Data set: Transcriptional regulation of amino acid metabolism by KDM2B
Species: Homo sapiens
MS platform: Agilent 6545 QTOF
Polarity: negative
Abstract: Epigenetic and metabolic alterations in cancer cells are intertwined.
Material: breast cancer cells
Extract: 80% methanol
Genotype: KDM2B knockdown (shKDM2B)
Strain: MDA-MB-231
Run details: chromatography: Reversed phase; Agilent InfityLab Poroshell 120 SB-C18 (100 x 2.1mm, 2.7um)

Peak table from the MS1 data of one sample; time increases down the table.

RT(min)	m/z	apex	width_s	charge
1.21	440.8939	2.4e5	3	-
1.21	337.9939	2.3e5	4	-
1.21	464.7374	2.2e5	4	-
1.21	455.9091	2.0e5	3	-
1.21	189.0340	2.0e5	3	-
1.21	163.0235	1.6e5	3	-
1.21	439.8809	1.5e5	3	-
1.21	441.8768	1.5e5	3	-
1.21	350.0313	1.4e5	4	-
1.21	214.0481	1.3e5	3	-
1.21	109.9999	1.3e5	4	-
1.21	221.9836	1.1e5	3	-
1.22	628.6774	3.1e5	3	-
1.22	225.0611	2.9e5	8	-
1.22	326.1091	2.8e5	3	-
1.22	323.0786	2.7e5	3	-
1.22	325.9606	2.7e5	3	-
1.22	256.8762	2.6e5	4	-
1.22	454.9505	2.4e5	3	-
1.22	450.9097	2.4e5	3	-
1.22	172.8981	2.3e5	5	-
1.22	316.0121	2.1e5	3	-
1.22	342.8741	2.1e5	4	-
1.22	294.0693	2.0e5	4	-
1.22	119.0336	2.0e5	5	-
1.22	632.7189	2.0e5	3	-
1.22	452.9064	1.9e5	3	-
1.22	574.7608	1.8e5	3	-
1.22	373.9711	1.8e5	3	-
1.22	354.0726	1.7e5	3	-
1.22	365.0733	1.7e5	3	-
1.22	193.9984	1.5e5	3	-
1.22	190.9040	1.5e5	4	-
1.22	405.0915	1.3e5	3	-
1.22	431.7728	1.2e5	5	-
1.22	395.0958	1.2e5	3	-
1.22	585.8644	1.2e5	3	-
1.22	356.8248	1.1e5	4	-
1.22	435.9713	1.1e5	3	-
1.22	156.0058	1.1e5	5	-
1.22	375.9681	9.5e4	4	-
1.22	686.6366	9.4e4	3	-
1.22	643.8236	8.9e4	4	-
1.24	247.0567	2.6e5	3	-
1.24	505.9231	2.4e5	3	-
1.24	576.8050	2.4e5	3	-
1.24	377.0857	2.4e5	5	-
1.24	466.7343	2.2e5	3	-
1.24	232.9016	2.1e5	3	-
1.24	300.0491	2.0e5	6	-
1.24	554.8226	2.0e5	2	-
1.24	212.0227	1.9e5	4	-
1.24	634.7636	1.8e5	3	-
1.24	430.8228	1.7e5	3	-
1.24	152.0010	1.7e5	5	-
1.24	512.9083	1.6e5	3	-
1.24	378.0128	1.6e5	3	-
1.24	516.8031	1.5e5	3	-
1.24	345.0881	1.3e5	3	-
1.24	416.8274	1.2e5	3	-
1.24	690.6767	1.2e5	4	-
1.24	460.7531	9.6e4	5	-
1.24	399.7508	8.7e4	8	-
1.25	366.0575	1.7e5	5	-
1.25	318.0419	1.6e5	3	-
1.25	845.9920	1.1e5	4	-
1.25	523.0769	8.8e4	3	-
1.25	264.8372	8.0e4	5	-
1.25	424.0160	7.9e4	4	-
1.26	347.9969	2.9e5	3	-
1.26	280.1038	2.7e5	3	-
1.26	405.9570	2.3e5	3	-
1.26	463.9146	2.2e5	3	-
1.26	805.9759	1.7e5	9	-
1.26	704.0519	1.6e5	6	-
1.26	282.0650	1.5e5	6	-
1.26	510.4294	1.3e5	5	-
1.26	480.4510	1.2e5	7	-
1.26	867.9738	1.1e5	3	-
1.26	199.0184	1.1e5	7	-
1.26	525.9153	1.0e5	3	-
1.26	406.0754	1.0e5	4	-
1.26	522.9539	9.9e4	8	-
1.26	566.0517	9.7e4	16	-
1.26	824.0099	9.0e4	3	-
1.26	365.9381	8.8e4	3	-
1.26	511.4509	8.4e4	5	-
1.26	639.7882	7.8e4	3	-
1.26	445.9755	7.7e4	2	-
1.26	210.9615	7.4e4	4	-
1.26	599.3877	7.4e4	3	-
1.26	925.9320	7.0e4	3	-
1.26	598.3897	5.5e4	7	-
1.27	343.9560	2.9e5	3	-
1.27	285.9979	2.7e5	3	-
1.27	281.9561	2.6e5	3	-
1.27	188.0200	2.1e5	4	-
1.27	341.9119	2.1e5	3	-
1.27	245.9791	1.8e5	3	-
1.27	233.0772	1.7e5	4	-
1.27	523.8707	1.7e5	2	-
1.27	339.9143	1.6e5	3	-
1.27	459.8731	1.4e5	3	-
1.27	465.9124	1.3e5	3	-
1.27	344.0756	1.2e5	6	-
1.27	303.9381	1.1e5	3	-
1.27	247.9764	1.1e5	4	-
1.27	509.4304	1.1e5	7	-
1.27	577.7888	1.1e5	3	-
1.27	190.0712	1.1e5	3	-
1.27	191.0189	1.0e5	5	-
1.27	568.3871	1.0e5	4	-
1.27	539.4083	1.0e5	8	-
1.27	807.9712	9.8e4	6	-
1.27	305.9355	9.6e4	3	-
1.27	306.0410	9.6e4	6	-
1.27	226.9490	9.0e4	6	-
1.27	515.7877	8.1e4	3	-
1.27	538.4101	6.7e4	3	-
1.27	478.4309	6.4e4	8	-
1.27	250.0205	6.0e4	3	-
1.28	304.0438	2.9e5	5	-
1.28	201.8013	2.5e5	5	-
1.28	193.8146	1.2e5	5	-
1.28	759.1281	1.1e5	3	-
1.28	481.4490	1.0e5	3	-
1.28	267.9633	8.5e4	4	-
1.28	131.0336	8.5e4	8	-
1.28	541.4296	7.8e4	4	-
1.28	923.8881	4.9e4	6	-
1.28	500.9723	3.8e4	6	-
1.29	283.0786	1.6e5	5	-
1.29	408.7456	1.6e5	6	-
1.29	158.8454	1.1e5	4	-
1.29	727.0371	1.1e5	8	-
1.29	318.0594	8.4e4	3	-
1.29	609.0833	7.6e4	10	-
1.29	707.9964	5.0e4	8	-
1.29	289.0696	3.6e4	5	-
1.30	149.0444	2.7e5	9	-
1.30	234.9924	1.5e5	3	-
1.30	114.0546	1.3e5	9	-
1.30	178.0363	9.4e4	3	-
1.30	567.3890	8.3e4	5	-
1.30	290.8139	6.6e4	4	-
1.30	626.6338	3.9e4	6	-
1.30	486.6673	3.3e4	6	-
1.32	292.8272	1.9e5	6	-
1.32	425.0815	1.5e5	5	-
1.32	274.1048	1.2e5	5	-
1.32	567.3664	6.6e4	7	-
1.32	447.0633	6.0e4	3	-
1.32	458.6508	5.9e4	7	-
1.32	624.5898	5.5e4	5	-
1.32	430.7504	5.0e4	5	-
1.32	246.9155	3.4e4	5	-
1.33	562.5892	1.2e5	6	-
1.33	360.9711	1.1e5	9	-
1.33	338.7857	1.1e5	5	-
1.33	586.6161	1.1e5	6	-
1.33	400.6925	9.9e4	6	-
1.33	402.6894	8.4e4	6	-
1.33	518.6071	7.9e4	4	-
1.33	460.9535	7.4e4	22	-
1.33	506.3876	7.1e4	8	-
1.33	566.3673	6.2e4	7	-
1.33	439.7207	5.8e4	8	-
1.33	578.5633	5.5e4	5	-
1.33	859.8913	5.3e4	5	-
1.33	172.8290	5.0e4	6	-
1.33	642.5778	4.8e4	6	-
1.33	427.7080	4.7e4	7	-
1.33	557.6345	4.7e4	3	-
1.33	548.3785	4.6e4	6	-
1.33	555.6367	4.4e4	3	-
1.33	411.7404	4.1e4	5	-
1.33	515.6454	4.1e4	4	-
1.33	919.8469	4.0e4	3	-
1.33	519.3985	3.6e4	6	-
1.33	495.6791	3.5e4	3	-
1.34	743.9738	3.1e5	9	1
1.34	261.0729	2.2e5	5	-
1.34	207.8361	1.1e5	7	-
1.34	537.3872	1.1e5	7	-
1.34	482.9354	1.1e5	7	-
1.34	424.9776	1.0e5	21	-
1.34	861.8885	8.1e4	7	-
1.34	249.9923	7.7e4	4	-
1.34	440.6791	7.4e4	7	-
1.34	479.4289	6.7e4	9	-
1.34	140.9115	6.7e4	8	-
1.34	460.6482	6.3e4	7	-
1.34	497.6781	5.9e4	6	-
1.34	498.6391	5.9e4	6	-
1.34	369.7489	5.5e4	4	-
1.34	657.0354	5.4e4	7	-
1.34	628.5585	5.0e4	3	-
1.34	469.6988	5.0e4	4	-
1.34	577.3581	4.9e4	6	-
1.34	485.6667	4.8e4	3	-
1.34	578.3568	4.4e4	5	-
1.34	564.3464	4.4e4	3	-
1.34	538.8879	4.0e4	4	-
1.34	367.7525	4.0e4	5	-
1.34	594.3246	3.9e4	5	-
1.34	462.9928	3.9e4	3	-
1.34	618.5506	3.6e4	3	-
1.34	623.3038	3.6e4	3	-
1.34	464.9896	3.6e4	3	-
1.35	418.1129	1.6e5	4	-
1.35	132.0111	1.6e5	3	-
1.35	280.8267	1.5e5	4	-
1.35	405.0334	1.4e5	4	-
1.35	205.8392	1.3e5	7	-
1.35	357.1039	9.3e4	4	-
1.35	407.0313	7.5e4	4	-
1.35	409.0757	7.2e4	6	-
1.35	565.3454	6.8e4	6	-
1.35	507.3863	5.6e4	6	-
1.35	420.1085	5.4e4	3	-
1.35	606.3367	4.5e4	4	-
1.35	121.9426	3.5e4	6	-
1.36	276.8322	2.3e5	3	-
1.36	801.9328	1.6e5	10	1
1.36	696.0457	8.4e4	6	-
1.36	536.3664	6.7e4	6	-
1.36	535.3670	6.3e4	6	-
1.36	584.6190	5.5e4	7	-
1.36	356.8461	5.4e4	5	-
1.36	115.0386	5.1e4	6	-
1.36	477.4086	5.1e4	4	-
1.36	540.8942	4.4e4	15	-
1.36	574.5688	3.4e4	4	-
1.37	230.8994	1.4e5	5	-
1.37	587.0306	1.2e5	19	-
1.37	247.0935	1.0e5	4	-
1.37	306.9188	8.4e4	4	-
1.37	201.0527	7.6e4	4	-
1.37	742.2181	4.7e4	4	-
1.37	644.9888	4.5e4	11	-
1.39	580.1653	1.7e5	4	1
1.39	162.0398	1.6e5	3	-
1.39	134.0460	1.6e5	8	-
1.39	162.9769	1.2e5	6	-
1.39	130.9505	7.7e4	3	-
1.39	116.0339	7.5e4	11	-
1.39	135.9697	5.9e4	4	-
1.40	189.0204	2.4e5	4	-
1.40	573.9515	2.2e5	4	-
1.40	538.0318	2.2e5	3	2
1.40	623.8787	2.2e5	4	-
1.40	621.8814	2.2e5	4	-
1.40	567.0106	1.4e5	2	-
1.40	326.0649	1.3e5	3	-
1.40	386.0169	1.1e5	3	-
1.40	132.0289	1.1e5	4	-
1.40	681.8355	1.1e5	3	-
1.40	456.0763	1.0e5	5	2
1.40	290.0883	8.7e4	3	-
1.40	701.1921	8.5e4	4	-
1.40	539.1378	8.1e4	4	-
1.40	685.8770	7.8e4	4	-
1.40	437.9624	7.8e4	3	-
1.40	616.0244	5.8e4	4	-
1.40	188.0239	5.3e4	4	-
1.40	541.9394	5.1e4	5	-
1.40	517.1106	4.9e4	3	-
1.40	703.1897	4.7e4	3	-
1.40	638.0316	4.3e4	8	-
1.40	590.1935	4.2e4	3	-
1.40	626.9889	4.2e4	4	-
1.40	551.9689	4.1e4	3	-
1.40	723.1203	3.9e4	3	-
1.40	689.8685	3.7e4	4	-
1.40	297.0704	3.5e4	6	-
1.41	299.0376	2.5e5	4	-
1.41	919.0002	2.2e5	3	1
1.41	477.9838	2.1e5	3	-
1.41	575.9513	1.7e5	4	-
1.41	243.0275	1.4e5	4	-
1.41	627.9216	1.2e5	4	-
1.41	336.0512	1.1e5	3	-
1.41	187.0371	1.0e5	5	-
1.41	420.0223	9.8e4	3	-
1.41	771.0557	8.7e4	3	-
1.41	749.0726	7.7e4	3	-
1.41	643.9602	7.3e4	3	-
1.41	376.0996	6.8e4	4	-
1.41	517.9690	6.7e4	4	-
1.41	487.9867	6.6e4	4	-
1.41	723.4856	6.6e4	3	-
1.41	631.9085	5.5e4	5	-
1.41	633.9089	4.8e4	5	-
1.41	476.0235	4.7e4	3	-
1.41	318.0946	4.0e4	4	-
1.41	424.0073	3.6e4	3	-
1.42	119.0335	2.5e5	5	-
1.42	579.0276	1.9e5	6	-
1.42	954.9986	1.1e5	3	-
1.42	891.0310	1.0e5	3	-
1.42	869.0445	1.0e5	3	-
1.42	498.9779	8.5e4	3	-
1.42	933.0180	7.1e4	3	-
1.42	913.0129	6.2e4	3	-
1.42	312.0949	4.6e4	15	-
1.42	741.8392	4.6e4	5	-
1.42	465.9825	4.2e4	6	-
1.42	601.0086	4.0e4	6	-
1.42	263.0579	3.9e4	3	-
1.42	639.0306	3.9e4	3	-
1.43	207.0504	3.0e5	23	-
1.43	463.9997	3.0e5	6	1
1.43	481.9779	2.8e5	10	-
1.43	216.0192	1.2e5	3	-
1.43	497.1019	9.2e4	3	-
1.43	764.0520	8.1e4	3	-
1.43	669.9124	7.6e4	10	-
1.43	470.9823	7.1e4	18	-
1.43	543.9419	6.6e4	11	-
1.43	583.9581	6.6e4	3	-
1.43	800.0270	6.1e4	3	-
1.43	705.9552	4.7e4	3	-
1.43	265.0372	4.4e4	3	-
1.43	663.9677	4.1e4	3	-
1.43	482.1027	3.9e4	3	-
1.44	521.9581	2.6e5	6	-
1.44	235.0265	2.2e5	4	-
1.44	346.9759	2.1e5	3	-
1.44	310.9320	2.0e5	3	-
1.44	561.9772	1.6e5	5	-
1.44	308.8872	1.3e5	3	-
1.44	332.9136	1.3e5	3	-
1.44	102.0182	1.2e5	6	-
1.44	587.9263	1.2e5	12	-
1.44	661.9942	1.1e5	3	-
1.44	274.0254	1.1e5	3	-
1.44	203.1028	8.2e4	3	-
1.44	750.0587	8.0e4	3	-
1.44	510.0044	8.0e4	6	-
1.44	503.9595	7.7e4	13	-
1.44	370.8878	6.8e4	3	-
1.44	346.0211	6.6e4	4	-
1.44	485.1016	6.6e4	6	-
1.44	359.0054	6.5e4	4	-
1.44	372.9323	6.3e4	3	-
1.44	772.0414	6.1e4	3	-
1.44	137.0232	5.4e4	17	-
1.44	350.9496	4.8e4	3	-
1.44	538.9622	4.3e4	8	-
1.44	608.9145	3.3e4	11	-
1.46	391.0158	3.0e5	4	-
1.46	421.0064	2.5e5	4	1
1.46	144.0289	1.9e5	6	-
1.46	438.9459	1.7e5	4	-
1.46	647.9291	1.5e5	11	-
1.46	440.9419	1.3e5	4	-
1.46	667.8685	8.6e4	8	-
1.46	368.8907	8.2e4	3	-
1.46	581.9136	8.1e4	6	-
1.46	609.9085	8.0e4	11	-
1.46	498.9009	7.3e4	3	-
1.46	496.9040	7.2e4	4	-
1.46	344.0152	7.0e4	3	-
1.46	312.9289	6.7e4	3	-
1.46	126.0183	6.0e4	6	-
1.46	578.0133	5.8e4	6	-
1.46	639.8734	4.9e4	6	-
1.46	556.8611	4.9e4	3	-
1.46	234.0300	4.8e4	3	-
1.46	412.9989	4.8e4	4	-
1.46	169.9980	4.4e4	7	-
1.46	495.9856	4.3e4	6	-
1.46	725.8255	4.2e4	7	-
1.46	350.7858	3.7e4	8	-
1.46	308.0377	3.7e4	3	-
1.46	637.8749	3.5e4	6	-
1.46	822.0102	3.3e4	3	-
1.47	302.0496	8.4e4	3	-
1.47	139.0500	4.5e4	3	-
1.48	116.0339	3.0e5	3	-
1.48	206.0011	2.7e5	4	-
1.48	261.9633	2.4e5	4	-
1.48	607.9117	2.2e5	10	-
1.48	266.0051	1.8e5	4	-
1.48	269.9589	1.6e5	4	-
1.48	249.9734	1.5e5	5	-
1.48	214.0326	1.5e5	4	-
1.48	98.0232	1.5e5	6	-
1.48	263.9604	1.5e5	4	-
1.48	388.7594	1.2e5	5	-
1.48	244.0222	1.1e5	4	-
1.48	182.0215	1.0e5	4	-
1.48	258.0053	1.0e5	6	-
1.48	207.8361	9.7e4	7	-
1.48	319.9213	9.4e4	4	-
1.48	205.8391	8.3e4	9	-
1.48	309.9771	8.3e4	4	-
1.48	665.8704	8.1e4	11	-
1.48	603.9653	7.5e4	8	-
1.48	321.9183	7.4e4	3	-
